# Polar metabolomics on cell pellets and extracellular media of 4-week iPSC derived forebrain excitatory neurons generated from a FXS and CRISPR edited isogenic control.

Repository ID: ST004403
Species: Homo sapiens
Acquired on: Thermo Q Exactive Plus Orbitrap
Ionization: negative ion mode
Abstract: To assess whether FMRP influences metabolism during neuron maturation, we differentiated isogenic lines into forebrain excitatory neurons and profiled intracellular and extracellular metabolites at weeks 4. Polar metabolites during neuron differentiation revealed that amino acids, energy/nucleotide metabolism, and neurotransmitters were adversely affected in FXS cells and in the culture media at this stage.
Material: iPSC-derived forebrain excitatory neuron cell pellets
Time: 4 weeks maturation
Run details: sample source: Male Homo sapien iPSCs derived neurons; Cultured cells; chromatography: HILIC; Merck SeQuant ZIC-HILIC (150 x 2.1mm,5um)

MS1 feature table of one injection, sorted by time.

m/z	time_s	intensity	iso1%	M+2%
238.085	380	1.2e5	-	-
131.060	380	1.1e5	-	-
186.067	380	1.1e5	-	-
214.109	380	1.1e5	-	-
170.072	380	1.0e5	-	-
108.032	380	1.0e5	-	-
188.082	380	1.0e5	-	-
262.029	380	9.9e4	-	-
208.934	380	9.9e4	-	-
171.030	380	9.5e4	-	-
224.058	380	9.4e4	-	-
270.111	380	9.1e4	-	-
259.130	380	9.0e4	-	-
163.050	380	9.0e4	-	-
257.079	380	9.0e4	-	-
241.121	380	8.8e4	-	-
238.073	380	8.4e4	-	-
221.068	380	8.4e4	-	-
121.087	381	3.1e5	-	-
212.057	381	1.5e5	-	-
158.054	381	1.4e5	-	-
144.019	381	1.2e5	-	-
168.077	381	1.1e5	-	-
80.010	381	9.8e4	-	-
195.067	381	9.5e4	-	-
215.104	381	8.3e4	-	-
107.060	381	8.0e4	-	-
84.019	383	9.7e4	-	-
242.079	383	8.4e4	-	-
173.957	384	2.3e5	-	-
134.046	384	2.0e5	-	-
253.117	384	2.0e5	-	-
117.068	384	1.3e5	-	-
213.186	384	8.2e4	-	-
219.098	389	1.4e5	-	-
251.101	390	5.6e5	-	-
172.046	390	1.4e5	-	-
317.099	390	1.3e5	-	-
232.026	390	1.2e5	-	-
288.022	391	2.5e5	-	-
114.018	391	2.1e5	-	-
154.048	391	2.0e5	-	-
134.972	391	1.6e5	-	-
291.094	391	1.2e5	-	-
215.009	391	8.8e4	-	-
357.066	391	8.3e4	-	-
118.050	391	8.0e4	-	-
154.946	393	6.5e5	-	-
169.097	393	3.7e5	-	-
114.050	393	3.4e5	-	-
246.044	393	3.4e5	12	2
260.013	393	1.8e5	-	-
174.954	393	1.4e5	-	-
221.154	393	1.3e5	-	-
237.124	394	6.7e5	-	-
114.050	394	4.0e5	-	-
114.094	394	2.1e5	-	-
105.018	394	1.6e5	-	-
294.179	394	1.4e5	-	-
269.100	394	1.1e5	-	-
102.018	394	8.6e4	-	-
77.968	394	8.5e4	-	-
115.052	396	3.1e5	-	-
115.014	396	2.3e5	-	-
104.024	396	2.0e5	-	-
103.998	396	1.4e5	-	-
140.071	396	1.3e5	-	-
135.011	396	1.2e5	-	-
137.054	396	1.1e5	-	-
132.029	396	1.0e5	-	-
236.105	396	1.0e5	6	-
210.044	396	9.8e4	-	-
126.030	396	8.9e4	-	-
152.082	396	8.8e4	-	-
119.034	396	8.7e4	-	-
164.057	396	8.0e4	-	-
95.979	397	4.1e5	-	-
119.072	397	2.3e5	-	-
236.005	397	1.1e5	-	-
139.006	397	9.9e4	-	-
145.013	397	9.1e4	-	-
317.112	399	2.3e5	12	-
190.035	399	2.0e5	-	-
265.148	399	1.8e5	-	-
372.094	399	1.3e5	-	-
136.990	399	8.9e4	-	-
112.039	400	6.8e5	-	-
225.089	400	4.2e5	-	-
228.089	400	4.2e5	-	-
211.073	400	3.5e5	-	-
169.051	400	3.5e5	-	-
158.035	400	3.4e5	-	-
185.046	400	2.9e5	-	-
230.105	400	2.8e5	-	-
243.100	400	2.8e5	-	-
242.105	400	2.7e5	-	-
255.100	400	2.6e5	-	-
143.035	400	2.6e5	-	-
239.105	400	2.6e5	-	-
230.068	400	2.5e5	-	-
172.051	400	2.4e5	-	-
241.084	400	2.4e5	-	-
240.089	400	2.3e5	-	-
182.047	400	2.3e5	-	-
160.062	400	2.3e5	-	-
107.037	400	2.3e5	-	-
217.073	400	2.2e5	-	-
115.029	400	2.1e5	-	-
232.084	400	2.0e5	-	-
170.046	400	2.0e5	-	-
71.012	400	2.0e5	-	-
229.084	400	2.0e5	-	-
226.073	400	1.9e5	-	-
213.078	400	1.9e5	-	-
149.035	400	1.9e5	-	-
269.116	400	1.9e5	-	-
190.062	400	1.9e5	-	-
244.084	400	1.8e5	-	-
218.068	400	1.8e5	-	-
177.041	400	1.8e5	-	-
227.104	400	1.7e5	-	-
222.078	400	1.7e5	-	-
267.100	400	1.7e5	-	-
220.084	400	1.7e5	-	-
219.088	400	1.6e5	-	-
246.100	400	1.6e5	-	-
218.104	400	1.5e5	-	-
131.044	400	1.5e5	-	-
201.089	400	1.4e5	-	-
172.070	400	1.4e5	-	-
282.111	400	1.3e5	-	-
158.054	400	1.3e5	-	-
254.105	400	1.3e5	-	-
207.088	400	1.3e5	-	-
258.100	400	1.3e5	-	-
252.100	400	1.3e5	-	-
214.109	400	1.3e5	-	-
339.094	400	1.2e5	10	-
265.044	400	1.2e5	-	-
186.067	400	1.2e5	-	-
259.095	400	1.1e5	-	-
278.116	400	1.1e5	-	-
234.100	400	1.1e5	-	-
266.116	400	1.1e5	-	-
271.095	400	1.1e5	-	-
242.068	400	1.1e5	-	-
253.121	400	1.1e5	-	-
262.095	400	1.1e5	-	-
227.093	400	1.0e5	-	-
229.073	400	1.0e5	-	-
273.111	400	1.0e5	-	-
231.100	400	1.0e5	-	-
249.089	400	9.7e4	-	-
170.072	400	9.4e4	-	-
254.116	400	9.3e4	-	-
296.127	400	9.1e4	-	-
238.128	400	9.0e4	8	-
119.043	400	8.9e4	-	-
281.116	400	8.7e4	-	-
235.084	400	8.7e4	-	-
238.074	400	8.6e4	-	-
280.132	400	8.5e4	-	-
123.030	400	8.4e4	-	-
284.127	400	8.3e4	-	-
294.111	400	8.3e4	-	-
130.022	400	8.1e4	-	-
240.100	400	8.0e4	-	-
238.085	400	8.0e4	-	-
279.100	400	8.0e4	-	-
221.068	400	8.0e4	-	-
405.105	401	1.9e5	23	-
354.083	401	1.5e5	-	-
389.143	401	1.4e5	22	-
163.039	401	1.1e5	-	-
170.996	403	6.4e5	-	-
354.032	403	5.0e5	11	9
254.015	403	4.3e5	10	-
242.041	403	2.1e5	14	-
283.069	403	1.8e5	-	-
391.155	403	1.7e5	-	-
399.097	403	1.1e5	13	-
308.013	403	1.1e5	-	-
114.019	404	3.3e5	-	-
117.020	404	2.5e5	-	-
84.027	404	1.1e5	-	-
116.927	404	1.0e5	-	-
189.041	404	9.0e4	-	-
146.046	404	8.9e4	-	-
118.003	404	8.8e4	-	-
165.018	404	8.0e4	-	-
76.987	406	1.0e5	-	-
156.066	406	8.0e4	-	-
253.086	407	3.9e5	-	-
84.019	413	1.2e5	-	-
80.010	413	1.1e5	-	-
287.052	417	2.9e5	-	-
162.959	419	2.2e5	-	-
194.939	419	1.0e5	-	-
114.018	420	2.6e5	-	-
117.020	420	2.0e5	-	-
